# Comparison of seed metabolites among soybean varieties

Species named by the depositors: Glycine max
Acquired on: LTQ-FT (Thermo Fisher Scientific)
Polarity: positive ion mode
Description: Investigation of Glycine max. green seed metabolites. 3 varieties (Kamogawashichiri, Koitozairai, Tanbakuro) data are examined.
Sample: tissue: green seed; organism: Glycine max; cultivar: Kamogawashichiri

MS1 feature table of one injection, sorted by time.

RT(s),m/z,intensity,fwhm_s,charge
2578,736.531,1.2e3,73,-
2578,117.589,8.6e2,121,-
2580,736.492,7.4e3,83,-
2580,736.514,1.2e3,29,-
2580,810.897,8.5e2,26,-
2583,378.039,3.9e3,24,1
2583,306.735,1.2e3,21,-
2583,1132.612,8.4e2,26,-
2583,702.471,8.3e2,29,-
2585,746.506,1.3e3,93,-
2585,266.233,1.2e3,20,-
2585,308.001,1.1e3,37,-
2588,378.016,2.7e3,64,1
2588,376.019,2.4e3,54,-
2588,736.475,1.5e3,50,-
2593,685.466,1.0e3,56,-
2593,610.309,8.3e2,32,-
2595,737.495,2.4e3,48,-
2595,1118.598,1.6e3,91,-
2595,583.440,9.9e2,34,-
2598,613.470,4.0e3,27,-
2598,1102.613,2.0e3,35,-
2598,583.392,1.8e3,36,-
2598,583.429,1.7e3,36,-
2598,1102.535,1.6e3,112,-
2598,743.470,1.2e3,51,-
2598,1124.511,1.0e3,78,-
2600,938.592,7.5e3,63,1
2600,954.637,3.7e3,65,-
2600,614.500,2.5e3,58,-
2600,937.626,1.9e3,29,-
2600,551.854,1.8e3,31,-
2600,685.449,1.5e3,95,-
2600,1132.832,1.3e3,123,-
2600,584.408,9.2e2,22,-
2600,583.380,8.5e2,22,-
2602,613.445,2.6e3,58,-
2602,377.041,2.4e3,99,-
2602,1118.856,1.5e3,112,-
2602,955.497,1.4e3,65,-
